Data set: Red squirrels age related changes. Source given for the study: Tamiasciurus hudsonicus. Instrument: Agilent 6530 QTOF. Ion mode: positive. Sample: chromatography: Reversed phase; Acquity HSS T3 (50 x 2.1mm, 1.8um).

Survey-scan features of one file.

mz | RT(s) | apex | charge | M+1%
520.331 | 1341 | 3.1e4 | - | -
546.356 | 1341 | 2.7e5 | 1 | 30
267.647 | 1341 | 7.8e4 | 2 | 29
568.337 | 1342 | 7.6e4 | 1 | 30
357.241 | 1343 | 1.6e5 | 1 | 22
317.247 | 1343 | 6.3e4 | 1 | 22
570.355 | 1343 | 3.9e4 | - | -
385.293 | 1343 | 2.8e4 | 1 | 25
184.985 | 1343 | 2.4e4 | 1 | 10
125.986 | 1344 | 5.9e4 | - | -
429.318 | 1344 | 2.9e4 | 1 | 27
522.357 | 1346 | 2.3e6 | 1 | 30
544.339 | 1346 | 5.8e5 | 1 | 29
280.656 | 1346 | 9.2e4 | 2 | 31
541.329 | 1346 | 7.0e4 | 2 | 62
550.315 | 1346 | 3.0e4 | 2 | 59
289.642 | 1346 | 2.9e4 | 2 | 32
802.000 | 1346 | 2.9e4 | 2 | 91
480.311 | 1347 | 9.0e4 | 1 | 25
480.345 | 1350 | 3.2e5 | 1 | 31
502.328 | 1350 | 1.6e5 | 1 | 29
572.372 | 1350 | 5.4e4 | 1 | 34
367.190 | 1350 | 4.9e4 | 1 | 18
594.353 | 1350 | 3.6e4 | 1 | 36
507.365 | 1350 | 3.0e4 | - | -
438.299 | 1351 | 7.4e4 | 1 | 27
510.357 | 1351 | 2.5e5 | 1 | 28
532.339 | 1351 | 1.6e5 | - | -
533.350 | 1351 | 4.6e4 | 1 | 28
355.284 | 1351 | 2.6e4 | 1 | 23
377.267 | 1352 | 1.3e5 | 1 | 21
637.308 | 1353 | 3.1e4 | 1 | 40
482.362 | 1353 | 4.3e5 | 1 | 26
504.344 | 1353 | 2.7e5 | 1 | 27
659.289 | 1353 | 1.1e5 | 1 | 35
303.232 | 1353 | 3.8e4 | 1 | 23
279.232 | 1354 | 1.0e5 | 1 | 20
548.370 | 1354 | 7.5e4 | 1 | 34
570.354 | 1354 | 5.2e4 | 1 | 34
335.152 | 1354 | 4.0e4 | 1 | 22
317.180 | 1354 | 3.9e4 | 1 | 21
509.381 | 1354 | 2.7e4 | - | -
489.356 | 1355 | 5.5e4 | 1 | 33
541.386 | 1355 | 3.3e4 | - | -
487.350 | 1355 | 2.9e4 | 1 | 34
427.248 | 1355 | 4.0e4 | 1 | 29
506.360 | 1355 | 3.7e4 | - | -
281.662 | 1356 | 3.5e4 | 2 | 34
464.315 | 1356 | 3.1e4 | - | -
524.372 | 1357 | 7.6e5 | 1 | 29
546.354 | 1357 | 5.1e5 | - | -
352.179 | 1358 | 5.2e4 | - | -
293.179 | 1358 | 4.3e4 | 1 | 18
443.332 | 1358 | 2.7e4 | 1 | 27
530.360 | 1358 | 1.7e5 | - | -
531.371 | 1358 | 8.0e4 | 1 | 25
508.379 | 1359 | 2.6e5 | 1 | 33
515.371 | 1359 | 2.9e4 | - | -
353.267 | 1359 | 2.9e5 | 1 | 20
636.594 | 1359 | 3.9e4 | 1 | 43
513.357 | 1359 | 3.0e4 | 1 | 35
879.743 | 1359 | 2.8e4 | 1 | 62
535.395 | 1359 | 2.5e4 | - | -
269.227 | 1360 | 5.7e4 | 1 | 21
143.959 | 1360 | 3.0e4 | - | -
281.663 | 1361 | 8.0e4 | 2 | 28
543.345 | 1361 | 6.6e4 | 2 | 61
552.330 | 1361 | 3.1e4 | 2 | 58
524.373 | 1362 | 2.7e6 | 1 | 31
805.024 | 1362 | 3.2e4 | 2 | 91
482.326 | 1363 | 5.9e4 | 1 | 27
329.247 | 1364 | 4.0e4 | 1 | 22
703.478 | 1364 | 3.0e4 | 1 | 48
361.168 | 1364 | 2.6e4 | - | -
546.354 | 1365 | 1.6e6 | 1 | 31
305.248 | 1365 | 1.1e5 | 1 | 21
379.283 | 1365 | 6.1e5 | 1 | 22
463.344 | 1365 | 5.2e4 | 1 | 29
535.397 | 1365 | 5.0e4 | 1 | 36
357.300 | 1365 | 3.3e4 | - | -
509.380 | 1365 | 2.7e4 | 1 | 38
556.375 | 1365 | 2.4e4 | - | -
550.388 | 1366 | 1.2e5 | - | -
489.355 | 1366 | 8.5e4 | 1 | 30
513.356 | 1366 | 6.1e4 | 1 | 32
281.247 | 1366 | 3.9e4 | 1 | 19
557.382 | 1366 | 2.9e4 | - | -
457.445 | 1369 | 3.3e4 | - | -
633.621 | 1369 | 3.2e4 | - | -
501.490 | 1369 | 2.6e4 | 1 | 32
408.393 | 1370 | 7.9e4 | 1 | 24
466.434 | 1370 | 6.6e4 | 1 | 33
508.493 | 1370 | 5.0e4 | 1 | 34
228.224 | 1370 | 3.3e4 | - | -
125.987 | 1371 | 4.8e4 | 1 | 5
143.964 | 1371 | 3.5e4 | - | -
538.522 | 1371 | 3.2e4 | - | -
185.001 | 1371 | 3.1e4 | - | -
561.548 | 1372 | 5.1e5 | 1 | 34
521.540 | 1372 | 1.0e5 | 1 | 33
563.564 | 1373 | 4.3e5 | 1 | 33
532.499 | 1373 | 2.1e5 | 1 | 35
489.465 | 1373 | 7.9e4 | 1 | 32
546.488 | 1373 | 4.4e4 | - | -
295.243 | 1373 | 4.0e4 | 1 | 17
336.281 | 1373 | 3.4e4 | - | -
510.510 | 1373 | 1.8e5 | 1 | 30
541.515 | 1373 | 1.1e5 | 1 | 37
613.596 | 1373 | 6.7e4 | - | -
228.223 | 1373 | 4.4e4 | 1 | 14
519.521 | 1373 | 2.9e4 | - | -
447.442 | 1373 | 2.6e4 | 1 | 34
408.392 | 1374 | 1.2e5 | 1 | 25
395.300 | 1374 | 7.2e4 | 1 | 25
589.588 | 1374 | 6.8e4 | 1 | 39
535.522 | 1374 | 5.9e4 | 1 | 35
635.642 | 1374 | 3.0e4 | 1 | 40
491.482 | 1374 | 5.6e5 | 1 | 30
125.987 | 1376 | 4.2e4 | - | -
143.964 | 1376 | 3.1e4 | - | -
185.001 | 1376 | 2.6e4 | - | -
597.595 | 1377 | 4.5e4 | 1 | 41
615.613 | 1377 | 3.9e5 | 1 | 40
421.336 | 1377 | 6.7e4 | 1 | 23
631.606 | 1377 | 2.4e4 | 1 | 41
515.493 | 1378 | 9.8e4 | 1 | 32
489.465 | 1378 | 5.6e4 | 1 | 34
364.276 | 1378 | 4.1e4 | - | -
545.545 | 1378 | 3.6e4 | - | -
614.599 | 1378 | 2.8e4 | - | -
283.307 | 1378 | 2.8e4 | 1 | 22
381.371 | 1378 | 1.7e5 | 1 | 23
879.987 | 1378 | 1.2e5 | 1 | 59
471.452 | 1378 | 1.1e5 | 1 | 31
380.284 | 1378 | 7.5e4 | 1 | 24
321.266 | 1378 | 6.1e4 | 1 | 21
543.530 | 1378 | 5.9e4 | 1 | 38
603.610 | 1378 | 5.4e4 | 1 | 38
377.342 | 1378 | 4.0e4 | - | -
467.308 | 1378 | 2.5e4 | 1 | 24
399.332 | 1379 | 2.5e5 | 1 | 25
591.603 | 1379 | 9.5e4 | 1 | 39
574.525 | 1379 | 4.9e4 | - | -
587.571 | 1379 | 3.5e4 | 1 | 37
552.534 | 1379 | 3.3e4 | 1 | 40
828.765 | 1379 | 3.2e4 | 1 | 48
465.492 | 1380 | 3.6e4 | 1 | 42
497.473 | 1380 | 2.6e4 | 1 | 34
517.506 | 1380 | 9.9e4 | - | -
593.620 | 1381 | 4.1e4 | 1 | 35
125.987 | 1383 | 5.6e4 | 1 | 5
143.964 | 1383 | 4.1e4 | - | -
185.001 | 1383 | 3.4e4 | 1 | 8
449.457 | 1384 | 3.5e4 | 1 | 29
617.629 | 1385 | 6.9e5 | 1 | 38
595.636 | 1385 | 6.3e4 | 1 | 37
577.623 | 1385 | 5.4e4 | - | -
614.886 | 1387 | 1.2e5 | - | -
616.385 | 1387 | 3.5e4 | - | -
150.033 | 1388 | 4.4e4 | - | -
429.245 | 1388 | 3.9e4 | 1 | 28
805.929 | 1388 | 3.2e4 | - | -
803.547 | 1388 | 5.8e6 | 1 | 56
391.290 | 1388 | 4.7e6 | 1 | 28
279.166 | 1388 | 2.7e5 | 1 | 16
71.091 | 1388 | 1.1e5 | 1 | 6
436.346 | 1388 | 9.0e4 | - | -
74.102 | 1388 | 4.6e4 | 1 | 6
57.075 | 1388 | 3.9e4 | - | -
464.377 | 1388 | 2.8e4 | - | -
605.398 | 1389 | 2.2e5 | 2 | 81
614.385 | 1389 | 1.5e5 | - | -
615.884 | 1389 | 6.2e4 | - | -
798.565 | 1389 | 2.9e4 | 1 | 49
613.385 | 1389 | 2.9e4 | 2 | 82
518.237 | 1390 | 2.4e4 | 1 | 43
319.265 | 1391 | 1.4e5 | 1 | 22
419.246 | 1391 | 2.6e4 | 2 | 51
410.259 | 1391 | 3.7e4 | 2 | 51
796.550 | 1392 | 2.9e4 | 1 | 51
518.356 | 1394 | 2.5e4 | - | -
879.986 | 1394 | 5.1e4 | 1 | 61
774.566 | 1396 | 3.7e5 | 1 | 46
756.553 | 1396 | 6.7e4 | 1 | 47
406.757 | 1396 | 3.1e4 | 2 | 63
844.782 | 1399 | 7.9e4 | 1 | 51
820.773 | 1399 | 1.2e5 | 1 | 47
185.001 | 1399 | 3.8e4 | - | -
780.765 | 1399 | 2.6e4 | 1 | 51
822.790 | 1400 | 1.5e5 | 1 | 45
798.783 | 1400 | 1.4e5 | 1 | 47
143.965 | 1400 | 4.4e4 | - | -
879.988 | 1401 | 5.6e4 | 1 | 58
321.279 | 1402 | 4.5e4 | 1 | 23
800.581 | 1403 | 1.2e5 | 1 | 45
824.581 | 1403 | 8.5e4 | 1 | 47
413.268 | 1403 | 3.7e5 | 1 | 26
798.567 | 1403 | 1.7e5 | 1 | 47
673.531 | 1404 | 8.5e4 | 1 | 43
175.622 | 1404 | 3.7e4 | 2 | 23
